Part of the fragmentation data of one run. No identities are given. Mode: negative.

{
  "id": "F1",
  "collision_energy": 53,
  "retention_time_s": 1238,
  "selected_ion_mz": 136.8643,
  "data": [[136.8640, 100], [93.0355, 84], [122.1291, 21]]
}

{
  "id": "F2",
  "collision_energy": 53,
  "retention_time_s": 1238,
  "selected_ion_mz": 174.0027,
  "data": [[61.9883, 100], [91.9754, 8], [80.9080, 7], [72.8763, 6], [50.8952, 5], [73.0328, 5]]
}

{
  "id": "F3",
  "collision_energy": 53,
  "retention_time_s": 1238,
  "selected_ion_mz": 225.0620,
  "data": [[153.3691, 100], [90.4309, 93], [68.9958, 87], [127.4925, 85], [147.3218, 84], [66.3166, 78], [54.5469, 76]]
}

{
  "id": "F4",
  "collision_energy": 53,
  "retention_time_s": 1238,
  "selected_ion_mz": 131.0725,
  "data": [[84.4895, 100], [103.4046, 84], [80.8969, 81], [103.0442, 79], [131.0733, 74], [63.7946, 69], [66.1930, 69], [55.2148, 68], [66.7636, 66]]
}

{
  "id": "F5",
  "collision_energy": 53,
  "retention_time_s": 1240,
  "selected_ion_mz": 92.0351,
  "data": [[92.0352, 100], [70.3710, 4], [68.3311, 4], [62.4538, 3], [57.0285, 3]]
}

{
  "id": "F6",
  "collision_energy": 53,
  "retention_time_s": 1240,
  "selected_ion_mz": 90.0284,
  "data": [[90.0285, 100], [76.2940, 5], [52.5805, 4], [54.0665, 4], [54.1107, 4]]
}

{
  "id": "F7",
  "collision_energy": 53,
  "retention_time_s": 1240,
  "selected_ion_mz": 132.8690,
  "data": [[132.8691, 100], [73.0188, 5]]
}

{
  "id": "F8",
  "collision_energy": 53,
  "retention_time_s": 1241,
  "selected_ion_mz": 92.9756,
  "data": [[73.3849, 100], [67.6172, 100], [70.8732, 91], [90.2065, 89], [80.6217, 88]]
}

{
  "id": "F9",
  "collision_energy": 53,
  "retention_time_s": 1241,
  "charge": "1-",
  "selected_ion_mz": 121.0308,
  "data": [[94.0308, 100], [102.4306, 52], [61.9884, 47], [62.7870, 45], [112.5024, 45], [59.8167, 43], [91.7061, 42], [61.6737, 42], [54.1496, 41], [57.2707, 37], [56.1415, 34]]
}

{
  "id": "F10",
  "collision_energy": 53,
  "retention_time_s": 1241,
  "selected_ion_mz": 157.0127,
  "data": [[89.0251, 100], [82.5296, 24], [63.2243, 21], [72.1604, 19], [104.8443, 19]]
}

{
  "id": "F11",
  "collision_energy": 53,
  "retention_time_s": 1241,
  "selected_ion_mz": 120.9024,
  "data": [[95.2551, 100], [59.0197, 88]]
}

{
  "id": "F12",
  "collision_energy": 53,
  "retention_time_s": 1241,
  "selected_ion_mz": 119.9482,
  "data": [[61.9882, 100], [94.3920, 13], [105.0652, 13], [103.7672, 12], [89.8398, 12], [91.2597, 11], [53.1300, 10], [88.5838, 10], [69.2969, 9]]
}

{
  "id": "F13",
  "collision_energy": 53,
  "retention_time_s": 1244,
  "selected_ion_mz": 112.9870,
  "data": [[68.9958, 100], [94.2222, 3], [88.1606, 3], [68.7136, 3], [104.0040, 3], [70.7794, 3], [59.8067, 2], [67.2893, 2], [55.5785, 2], [56.6695, 2]]
}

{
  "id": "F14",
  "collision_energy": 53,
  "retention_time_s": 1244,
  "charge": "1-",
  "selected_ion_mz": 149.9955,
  "data": [[86.2416, 100], [106.0054, 90], [72.5109, 87], [59.8234, 75], [75.1021, 71], [65.2942, 70], [51.2144, 70], [50.1509, 64]]
}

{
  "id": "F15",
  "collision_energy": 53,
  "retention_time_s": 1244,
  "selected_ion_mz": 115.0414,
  "data": [[85.5440, 100], [56.3035, 96], [78.1309, 91], [93.7539, 81], [52.5104, 79], [56.7807, 77]]
}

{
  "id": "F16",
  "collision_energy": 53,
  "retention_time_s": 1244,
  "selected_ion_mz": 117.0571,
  "data": [[99.9269, 100], [73.0295, 45], [71.0503, 34], [101.0890, 33], [87.8881, 32], [96.9773, 31], [68.9056, 28]]
}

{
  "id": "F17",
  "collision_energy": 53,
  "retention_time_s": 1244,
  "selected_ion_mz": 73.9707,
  "data": [[63.4524, 100], [58.4836, 96], [63.8831, 83]]
}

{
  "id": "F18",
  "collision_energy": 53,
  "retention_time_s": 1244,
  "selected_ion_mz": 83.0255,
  "data": [[83.0256, 100], [74.1059, 23], [71.6398, 22], [77.5605, 22]]
}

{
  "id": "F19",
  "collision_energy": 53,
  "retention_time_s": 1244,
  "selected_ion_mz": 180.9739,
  "data": [[64.0690, 100], [85.8829, 93], [62.8664, 86], [142.1824, 85], [58.6782, 80]]
}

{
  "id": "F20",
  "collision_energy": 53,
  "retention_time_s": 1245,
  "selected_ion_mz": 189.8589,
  "data": [[165.7141, 100], [94.3986, 100], [62.9693, 97], [61.9884, 89], [54.4498, 85]]
}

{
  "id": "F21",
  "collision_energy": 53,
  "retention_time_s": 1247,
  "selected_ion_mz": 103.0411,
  "data": [[59.0137, 100], [103.0414, 66], [57.0345, 53], [55.0646, 34], [60.0426, 31]]
}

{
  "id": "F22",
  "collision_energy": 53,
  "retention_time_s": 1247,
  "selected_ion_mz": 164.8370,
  "data": [[164.8370, 100], [95.2454, 40], [148.7931, 39], [56.9553, 38], [89.2865, 38], [54.4330, 35], [62.0773, 34], [55.7562, 31], [50.6173, 29]]
}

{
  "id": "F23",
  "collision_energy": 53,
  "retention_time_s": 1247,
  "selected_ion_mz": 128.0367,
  "data": [[99.0474, 100], [128.0362, 81], [91.9736, 79], [73.8887, 74], [83.0717, 64], [54.0379, 58]]
}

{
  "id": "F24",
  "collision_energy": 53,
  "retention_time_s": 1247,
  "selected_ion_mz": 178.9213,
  "data": [[84.8782, 100], [52.4330, 82], [54.1129, 79], [56.1639, 74]]
}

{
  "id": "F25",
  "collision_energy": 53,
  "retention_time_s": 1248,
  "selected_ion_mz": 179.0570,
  "data": [[129.2386, 100], [139.8822, 99], [58.3150, 94], [56.7896, 92], [64.4467, 80], [64.4423, 77]]
}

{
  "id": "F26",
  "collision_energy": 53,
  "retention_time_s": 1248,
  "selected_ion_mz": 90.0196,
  "data": [[85.5848, 100]]
}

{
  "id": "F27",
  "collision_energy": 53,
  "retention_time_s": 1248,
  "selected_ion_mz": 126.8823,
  "data": [[82.9465, 100], [83.0509, 10], [69.6930, 10], [65.8683, 9]]
}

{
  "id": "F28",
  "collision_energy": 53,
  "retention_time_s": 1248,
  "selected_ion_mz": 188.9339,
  "data": [[165.7930, 100], [73.6225, 87], [61.9503, 84], [84.1624, 84], [64.6938, 76]]
}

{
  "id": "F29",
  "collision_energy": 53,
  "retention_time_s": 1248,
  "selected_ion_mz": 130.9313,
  "data": [[86.9407, 100], [106.2391, 89], [85.8112, 82], [73.5142, 78], [73.2202, 77], [67.5471, 72], [80.5414, 71], [54.5887, 71]]
}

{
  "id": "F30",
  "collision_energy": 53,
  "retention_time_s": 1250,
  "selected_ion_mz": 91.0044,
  "data": [[54.9758, 100], [56.5850, 88], [75.7368, 81]]
}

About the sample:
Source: Rattus norvegicus
MS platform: Thermo Q Exactive Orbitrap
Preparation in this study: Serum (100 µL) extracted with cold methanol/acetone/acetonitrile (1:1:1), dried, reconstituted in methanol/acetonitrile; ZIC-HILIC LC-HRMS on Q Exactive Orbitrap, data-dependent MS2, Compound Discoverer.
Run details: material: serum; health: control (group housed); treatment: vehicle (saline); time: 3 weeks treatment; group: Control
Study: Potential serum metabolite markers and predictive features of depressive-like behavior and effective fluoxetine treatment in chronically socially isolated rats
